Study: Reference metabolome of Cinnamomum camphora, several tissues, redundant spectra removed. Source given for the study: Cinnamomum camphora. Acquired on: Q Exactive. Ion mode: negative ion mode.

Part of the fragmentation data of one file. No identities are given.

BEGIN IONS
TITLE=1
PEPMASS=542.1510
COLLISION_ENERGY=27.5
61.9870 100
END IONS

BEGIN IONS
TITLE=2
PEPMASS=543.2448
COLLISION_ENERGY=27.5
59.0126 13
60.9918 17
61.9871 23
71.0126 5
88.0028 8
88.9868 100
89.0232 65
209.1176 14
210.1215 8
295.0249 13
307.1911 5
END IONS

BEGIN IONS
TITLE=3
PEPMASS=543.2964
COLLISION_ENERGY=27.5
59.0125 100
END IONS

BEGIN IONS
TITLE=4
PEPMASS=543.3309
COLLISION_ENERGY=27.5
57.0332 6
59.0125 35
61.9870 100
71.0125 20
72.9917 4
73.0283 6
85.0284 11
89.0232 11
95.0130 4
99.0440 5
101.0233 16
113.0235 8
119.0339 5
123.0442 5
125.0235 5
154.0134 4
209.1183 4
507.3557 11
543.3300 84
END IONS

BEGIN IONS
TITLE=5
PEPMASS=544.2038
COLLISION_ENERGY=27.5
61.9870 100
END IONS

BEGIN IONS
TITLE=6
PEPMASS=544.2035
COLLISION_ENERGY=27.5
61.9870 100
END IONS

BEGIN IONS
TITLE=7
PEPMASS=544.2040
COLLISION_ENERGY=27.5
61.9870 100
END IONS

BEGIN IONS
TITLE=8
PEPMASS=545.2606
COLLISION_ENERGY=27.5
59.0125 100
61.9871 51
71.0126 56
73.0282 8
85.0282 15
89.0232 88
101.0233 44
113.0232 15
119.0339 11
123.0442 30
125.0232 8
131.0340 44
145.0285 19
149.0446 79
153.0549 45
160.0158 12
161.0448 8
179.0345 7
191.0557 28
193.0497 8
353.1967 8
485.2380 9
END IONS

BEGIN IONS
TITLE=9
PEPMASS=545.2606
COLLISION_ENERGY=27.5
58.0047 4
59.0125 82
61.9871 26
71.0126 55
72.9921 4
73.0282 8
85.0283 9
89.0232 95
101.0232 47
113.0233 11
119.0338 6
131.0341 33
149.0447 100
153.0544 5
191.0554 18
END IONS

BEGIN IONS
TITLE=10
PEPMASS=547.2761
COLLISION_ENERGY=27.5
59.0125 100
61.9871 57
71.0126 34
73.0282 11
83.0126 8
85.0283 17
89.0233 15
99.0074 6
101.0233 28
113.0232 13
123.0442 29
125.0230 5
131.0340 9
153.0549 39
161.0446 9
217.0139 10
355.2126 14
375.2384 5
487.2547 41
487.3281 23
488.2586 6
505.3392 12
END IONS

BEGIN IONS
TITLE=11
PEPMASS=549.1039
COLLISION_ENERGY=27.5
121.0285 100
165.0185 53
549.1039 26
END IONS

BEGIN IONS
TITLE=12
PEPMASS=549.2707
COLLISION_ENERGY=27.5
59.0126 5
61.9870 4
71.0125 4
85.0282 16
132.0207 17
133.0288 5
134.0363 14
160.0157 88
161.0197 4
175.0392 91
176.0427 6
191.0190 8
193.0499 10
549.2708 100
END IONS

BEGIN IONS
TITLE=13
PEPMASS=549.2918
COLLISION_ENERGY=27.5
59.0125 100
71.0126 5
101.0596 17
115.0754 6
137.0599 21
255.0661 9
END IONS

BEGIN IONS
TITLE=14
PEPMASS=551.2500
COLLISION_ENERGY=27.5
59.0125 9
71.0126 5
89.0232 5
117.0335 28
119.0492 16
145.0286 100
146.0319 5
161.0600 7
163.0392 19
205.0501 8
311.0929 4
341.1394 5
551.2490 70
END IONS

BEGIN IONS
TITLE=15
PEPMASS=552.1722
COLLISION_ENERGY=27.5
61.9870 100
85.0283 6
271.0612 5
END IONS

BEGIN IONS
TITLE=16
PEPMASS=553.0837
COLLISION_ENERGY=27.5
59.0125 15
60.9918 15
71.0126 12
88.9868 89
89.0232 10
101.0232 8
135.0441 7
137.0232 5
138.0310 5
151.0028 8
165.0554 4
180.0784 11
243.0304 4
255.0297 15
271.0248 30
300.0274 55
301.0350 28
391.1766 54
392.1797 5
420.1754 7
463.0886 100
464.0914 14
END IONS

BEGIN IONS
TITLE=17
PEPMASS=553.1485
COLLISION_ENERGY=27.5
59.0126 60
61.9870 70
71.0127 26
85.0284 12
89.0230 17
101.0232 19
109.0283 9
113.0232 13
123.0440 14
125.0233 13
137.0235 15
149.0233 10
153.0549 13
165.0185 61
165.0553 10
165.0913 10
179.0347 19
179.0704 10
180.0421 42
195.0658 100
209.1178 22
225.0771 9
END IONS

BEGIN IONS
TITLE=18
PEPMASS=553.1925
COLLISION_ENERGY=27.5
59.0125 56
61.9871 44
71.0126 10
85.0282 9
89.0232 7
101.0231 10
123.0444 6
124.0156 7
133.0286 7
137.0234 15
139.0392 13
152.0470 20
161.0236 15
163.0391 9
164.0471 7
167.0706 24
179.0708 11
195.0656 29
313.1073 12
331.1187 100
332.1224 11
343.1188 9
END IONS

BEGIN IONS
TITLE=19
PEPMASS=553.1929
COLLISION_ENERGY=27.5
59.0125 100
61.9870 9
137.0233 4
165.0550 5
179.0343 5
331.1187 34
332.1223 4
END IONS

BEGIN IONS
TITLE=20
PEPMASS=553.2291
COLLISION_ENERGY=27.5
59.0126 36
61.9870 60
71.0125 27
89.0232 15
101.0233 18
113.0233 14
121.0649 20
123.0443 14
139.0391 12
149.0235 33
150.0313 28
163.1125 13
165.0550 40
165.0911 62
167.0342 28
177.0185 100
179.1071 22
192.0423 41
195.0658 24
207.1018 22
343.1179 12
391.1394 28
END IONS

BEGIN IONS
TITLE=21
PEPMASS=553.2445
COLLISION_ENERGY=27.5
61.9871 5
108.0206 17
123.0441 14
136.0157 100
151.0392 93
240.0791 5
267.0661 6
268.0740 28
283.0976 67
284.1011 7
298.1208 26
313.1445 11
341.1397 16
387.0863 5
402.1110 8
417.1344 15
432.1578 14
447.1812 64
448.1847 10
465.1919 35
466.1952 6
535.2349 5
END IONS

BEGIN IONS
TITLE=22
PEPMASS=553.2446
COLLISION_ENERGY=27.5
59.0126 7
108.0206 12
123.0442 11
136.0156 100
149.0599 7
151.0392 97
163.0392 10
178.0628 8
240.0783 6
267.0657 7
268.0739 28
283.0976 72
298.1211 28
313.1446 12
341.1393 19
402.1110 7
417.1344 12
432.1577 12
447.1812 69
448.1841 12
465.1918 49
466.1959 8
END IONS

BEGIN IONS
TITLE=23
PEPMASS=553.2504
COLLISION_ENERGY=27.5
59.0125 83
61.9870 29
71.0125 77
72.9918 5
73.0283 13
85.0281 16
87.0075 8
88.9867 11
89.0232 100
95.0124 5
101.0232 75
113.0233 27
119.0340 37
125.0234 5
131.0338 9
143.0340 9
145.0289 10
161.0446 24
179.0553 98
221.0664 27
493.2344 12
505.1634 5
END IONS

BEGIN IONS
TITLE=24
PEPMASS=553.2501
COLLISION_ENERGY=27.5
59.0125 84
61.9871 5
71.0126 63
73.0282 9
85.0282 9
87.0075 9
88.9866 7
89.0232 100
101.0233 63
106.0401 9
113.0234 25
119.0340 31
125.0234 4
131.0339 10
143.0340 7
161.0450 19
179.0555 80
221.0663 28
222.0688 4
271.0235 5
447.0928 4
463.0842 5
END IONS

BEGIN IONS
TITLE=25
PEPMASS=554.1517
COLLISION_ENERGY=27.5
61.9870 100
END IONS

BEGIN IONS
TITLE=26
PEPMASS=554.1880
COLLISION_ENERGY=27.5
59.0125 4
61.9870 100
END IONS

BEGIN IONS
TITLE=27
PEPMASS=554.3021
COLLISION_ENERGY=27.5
61.9869 4
78.9578 25
224.0691 9
279.2328 100
280.2363 11
504.3098 70
505.3124 12
END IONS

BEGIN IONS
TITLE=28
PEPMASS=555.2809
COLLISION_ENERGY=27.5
59.0125 100
71.0125 4
101.0233 4
495.2599 4
END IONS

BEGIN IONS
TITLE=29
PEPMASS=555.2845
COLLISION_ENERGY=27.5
71.0126 7
78.9847 7
79.9561 11
80.9639 73
85.0282 4
94.9797 17
106.9796 3
125.0234 4
134.9748 5
148.9906 6
152.9856 6
164.9855 13
225.0070 16
299.0453 3
555.2843 100
END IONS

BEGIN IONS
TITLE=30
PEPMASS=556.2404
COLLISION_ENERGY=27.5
59.0125 6
61.9870 100
END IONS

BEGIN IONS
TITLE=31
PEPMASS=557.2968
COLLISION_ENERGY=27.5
59.0126 100
END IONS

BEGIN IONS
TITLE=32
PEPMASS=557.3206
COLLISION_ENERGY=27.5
61.9870 100
END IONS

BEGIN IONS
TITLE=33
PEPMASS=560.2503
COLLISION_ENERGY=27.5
61.9870 100
END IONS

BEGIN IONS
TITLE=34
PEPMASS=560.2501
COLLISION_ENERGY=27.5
61.9870 100
END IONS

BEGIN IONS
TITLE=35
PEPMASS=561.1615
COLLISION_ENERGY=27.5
59.0125 18
61.9871 14
71.0126 12
89.0232 10
101.0233 8
132.0207 26
134.0364 20
145.0287 7
149.0236 8
160.0158 94
164.0471 7
175.0041 8
175.0393 100
176.0432 7
190.0266 22
193.0499 23
205.0501 26
217.0501 7
223.0608 10
265.0716 7
325.0922 6
367.1032 23
END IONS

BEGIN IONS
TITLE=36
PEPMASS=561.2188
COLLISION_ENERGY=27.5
59.0125 100
61.9870 8
71.0126 44
73.0282 17
85.0283 18
89.0231 24
101.0232 33
103.0388 20
119.0338 11
125.0233 21
134.0363 24
163.0392 22
163.0601 18
178.0265 15
178.0629 14
190.0264 12
193.0499 42
193.0860 10
205.0505 10
307.1044 13
311.0771 10
367.1035 16
END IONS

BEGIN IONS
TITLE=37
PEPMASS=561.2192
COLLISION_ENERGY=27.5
59.0125 100
71.0126 35
73.0282 12
85.0283 12
89.0232 23
96.9591 5
97.0283 6
101.0233 27
103.0389 26
119.0339 12
125.0235 25
135.0443 7
163.0397 40
163.0608 21
178.0628 41
193.0865 34
247.0822 7
307.1036 15
END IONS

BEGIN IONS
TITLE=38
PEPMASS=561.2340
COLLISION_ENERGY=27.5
59.0125 100
61.9871 11
71.0125 80
73.0282 13
85.0282 30
89.0232 52
101.0232 49
113.0233 29
119.0339 23
132.0207 14
134.0364 63
149.0598 18
160.0157 69
161.0446 12
175.0393 70
176.0469 26
191.0708 33
193.0500 79
235.0609 85
265.0716 66
295.0823 86
399.2388 16
END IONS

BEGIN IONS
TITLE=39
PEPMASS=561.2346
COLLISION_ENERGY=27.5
59.0125 36
61.9870 73
71.0126 30
89.0232 26
101.0232 19
132.0207 24
134.0364 36
145.0287 15
149.0440 17
153.0551 8
160.0158 100
161.0197 8
175.0393 91
176.0451 8
191.0698 13
193.0500 44
205.1230 11
235.0609 49
265.0714 17
295.0822 19
337.0934 11
561.2303 48
END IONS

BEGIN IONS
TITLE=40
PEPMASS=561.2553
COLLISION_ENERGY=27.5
59.0125 83
61.9870 35
71.0125 60
72.9917 5
73.0282 8
85.0282 9
87.0076 4
89.0232 100
101.0233 41
113.0232 11
119.0338 8
125.0233 5
131.0340 34
149.0446 88
191.0554 18
289.0717 8
END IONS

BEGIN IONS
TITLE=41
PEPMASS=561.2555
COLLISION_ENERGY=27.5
58.0047 4
59.0125 79
61.9870 12
71.0125 60
73.0283 5
85.0282 10
89.0232 100
96.9589 9
99.0075 5
101.0233 42
113.0233 10
119.0340 8
125.0233 8
131.0340 58
137.0232 4
149.0446 88
191.0554 36
END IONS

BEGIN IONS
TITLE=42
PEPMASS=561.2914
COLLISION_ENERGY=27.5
59.0125 100
71.0126 83
73.0282 14
85.0282 23
89.0232 62
101.0232 56
113.0233 32
119.0339 28
132.0208 9
134.0364 39
149.0599 10
160.0158 44
161.0447 14
175.0392 46
176.0468 16
191.0707 18
193.0500 54
235.0608 58
265.0716 42
295.0823 64
399.2389 18
561.2933 96
END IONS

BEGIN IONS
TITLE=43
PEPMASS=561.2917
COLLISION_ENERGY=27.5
59.0125 100
61.9870 6
71.0126 62
85.0283 16
89.0232 61
101.0232 46
113.0233 23
119.0340 35
123.0441 55
134.0363 12
145.0286 10
153.0549 72
160.0158 16
163.0394 6
175.0394 17
191.0705 7
193.0500 19
235.0608 23
265.0717 12
295.0821 15
399.2399 7
561.2922 83
END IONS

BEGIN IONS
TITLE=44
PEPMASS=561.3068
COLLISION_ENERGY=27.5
124.0156 58
139.0391 100
END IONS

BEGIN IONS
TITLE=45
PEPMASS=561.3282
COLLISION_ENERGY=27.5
59.0125 98
61.9871 12
71.0126 46
73.0283 9
83.0126 6
85.0282 15
89.0232 27
99.0076 5
101.0233 30
113.0231 16
119.0339 11
143.0341 4
161.0445 18
339.2537 13
357.2639 7
501.3069 100
502.3091 16
END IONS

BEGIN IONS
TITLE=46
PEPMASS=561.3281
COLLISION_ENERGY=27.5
57.0333 4
59.0125 100
61.9871 29
71.0126 40
73.0283 10
83.0127 7
85.0283 16
89.0233 9
96.9591 5
99.0077 6
101.0233 24
101.0597 5
113.0235 15
123.0445 6
153.0550 8
161.0446 19
339.2542 26
357.2649 7
501.3076 86
502.3108 16
END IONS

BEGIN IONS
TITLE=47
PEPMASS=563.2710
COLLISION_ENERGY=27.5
57.0333 8
59.0125 100
61.9871 19
71.0126 81
73.0282 18
83.0126 12
85.0283 32
89.0232 53
99.0077 10
101.0233 60
113.0233 29
119.0338 10
131.0341 22
149.0446 15
161.0447 24
161.0962 8
187.1119 8
371.2076 93
372.2097 12
447.0927 9
503.2499 76
504.2533 11
END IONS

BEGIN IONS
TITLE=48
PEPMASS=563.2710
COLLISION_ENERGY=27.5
57.0333 10
59.0125 100
61.9870 31
71.0126 57
73.0282 12
85.0282 65
89.0232 95
101.0232 48
113.0231 13
119.0340 11
131.0339 48
145.0286 25
149.0446 93
163.0395 9
177.0185 9
190.0266 12
191.0190 34
191.0552 29
195.0659 10
205.0502 15
367.1023 9
503.2481 11
END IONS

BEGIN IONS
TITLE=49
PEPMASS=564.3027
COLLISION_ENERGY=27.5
61.9870 100
END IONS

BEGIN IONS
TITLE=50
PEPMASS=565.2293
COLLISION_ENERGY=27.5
59.0125 6
61.9870 6
123.0441 78
153.0549 100
154.0583 5
315.1084 10
411.1659 4
565.2290 34
END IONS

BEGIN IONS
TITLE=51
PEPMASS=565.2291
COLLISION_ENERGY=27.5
59.0125 9
61.9870 8
123.0441 69
153.0548 100
154.0582 4
297.0981 4
315.1087 5
END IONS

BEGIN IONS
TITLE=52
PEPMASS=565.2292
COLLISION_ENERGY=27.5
59.0125 5
123.0441 74
153.0548 100
154.0582 5
187.1119 4
315.1084 10
411.1657 4
565.2286 30
END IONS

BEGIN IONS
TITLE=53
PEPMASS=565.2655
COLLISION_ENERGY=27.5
59.0126 12
61.9870 12
71.0126 7
85.0282 5
101.0231 4
123.0441 63
132.0207 18
133.0289 5
134.0364 19
153.0549 87
154.0585 4
160.0158 85
161.0194 4
175.0393 88
176.0430 5
193.0501 16
315.1092 5
565.2667 100
END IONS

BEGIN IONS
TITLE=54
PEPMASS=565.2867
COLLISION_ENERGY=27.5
59.0125 73
61.9870 7
71.0126 51
73.0282 14
83.0126 8
85.0283 22
89.0232 26
99.0078 6
101.0233 39
113.0234 19
131.0341 21
149.0447 5
161.0447 19
166.0265 5
181.0499 12
218.0581 5
233.0847 5
373.2231 84
374.2262 9
385.1294 18
505.2658 100
506.2696 14
END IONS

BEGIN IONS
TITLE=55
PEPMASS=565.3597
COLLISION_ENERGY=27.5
59.0125 12
61.9870 29
71.0125 16
73.0282 7
83.0126 5
85.0282 12
101.0233 19
113.0233 7
123.0442 10
153.0548 13
161.0446 17
223.0818 61
313.2383 7
359.2803 100
360.2838 11
END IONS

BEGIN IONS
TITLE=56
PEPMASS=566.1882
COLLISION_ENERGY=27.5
59.0125 16
61.9870 100
71.0126 7
89.0232 12
101.0233 6
119.0339 5
505.3396 4
END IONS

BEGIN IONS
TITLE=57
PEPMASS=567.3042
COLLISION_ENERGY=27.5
57.0333 16
59.0125 14
61.9871 22
71.0126 6
75.0075 5
85.0283 100
129.0184 15
133.0284 5
147.0291 11
149.0236 5
161.0237 14
191.0188 47
375.2763 6
537.2150 5
567.3100 17
END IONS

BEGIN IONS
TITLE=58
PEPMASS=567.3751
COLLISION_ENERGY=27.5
59.0125 20
61.9870 100
71.0125 13
73.0282 5
85.0282 6
101.0232 11
113.0233 5
123.0443 5
153.0548 6
507.3538 47
508.3553 8
END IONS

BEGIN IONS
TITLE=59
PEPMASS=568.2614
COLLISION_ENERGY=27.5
61.9870 100
END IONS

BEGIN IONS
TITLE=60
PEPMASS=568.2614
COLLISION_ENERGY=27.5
61.9870 100
END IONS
